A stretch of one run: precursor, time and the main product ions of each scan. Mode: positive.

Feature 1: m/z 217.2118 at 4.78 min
M/Z	I(rel)
122.9510	96
128.9848	71
194.0072	100
215.1022	87
215.1300	100

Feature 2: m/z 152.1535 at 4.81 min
M/Z	I(rel)
87.0225	84
100.9979	60
105.9504	69
110.0152	100
118.9662	66
124.0745	69
141.0721	48
143.0715	72
147.0255	72
150.1239	75

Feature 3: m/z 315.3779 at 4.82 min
M/Z	I(rel)
135.0013	70
147.9558	88
149.0518	70
184.1960	66
214.9214	64
224.9002	70
257.0048	62
257.1771	79
257.9467	66
274.0643	100

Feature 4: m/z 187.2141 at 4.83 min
M/Z	I(rel)
103.1105	54
127.1093	85
131.9691	59
157.0814	100
163.9379	59
185.0991	82

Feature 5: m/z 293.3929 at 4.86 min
M/Z	I(rel)
89.9308	60
157.0139	79
160.1290	75
171.0941	67
203.1531	75
231.1012	85
233.0017	87
234.0112	67
273.2162	100
291.0738	94

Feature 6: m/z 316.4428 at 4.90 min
M/Z	I(rel)
120.0058	12
123.1166	11
171.1098	11
198.1923	20
250.2504	13
268.2665	11
280.2613	100
281.2628	31
298.2742	14
299.2691	15

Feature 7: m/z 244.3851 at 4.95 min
M/Z	I(rel)
109.1238	85
126.0616	93
131.0199	100
153.8438	81
158.9599	75
171.1230	83
178.9490	75
189.1328	88
197.1378	92
242.1875	71

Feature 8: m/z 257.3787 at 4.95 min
M/Z	I(rel)
107.0798	28
216.9946	78
224.0268	100

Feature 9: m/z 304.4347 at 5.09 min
M/Z	I(rel)
79.9145	94
111.0025	89
122.0790	98
130.9994	92
133.0778	81
134.9990	89
147.1099	87
191.0174	85
256.2653	100
282.9669	83

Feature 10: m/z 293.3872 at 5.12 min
M/Z	I(rel)
141.1098	58
142.1209	100
160.1335	88
170.9329	52
202.9490	55
232.1370	60
241.0367	63
277.8389	63
291.1520	56
291.2259	73

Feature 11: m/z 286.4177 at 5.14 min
M/Z	I(rel)
116.1101	51
144.0990	51
150.9452	41
158.0204	40
193.9961	82
199.0112	47
237.2367	43
238.9868	41
268.2613	100
269.2579	65

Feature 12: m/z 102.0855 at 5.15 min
M/Z	I(rel)
100.0745	100

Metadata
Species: Homo sapiens
Mass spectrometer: maXis
Study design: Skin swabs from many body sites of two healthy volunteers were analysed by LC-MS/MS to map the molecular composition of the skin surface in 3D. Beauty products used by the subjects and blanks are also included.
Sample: clinical group: healthy; material: skin swab; method: electrospray ionization (positive), C18 reverse phase, maXis Impact; extract: ethanol-water (1:1)
Data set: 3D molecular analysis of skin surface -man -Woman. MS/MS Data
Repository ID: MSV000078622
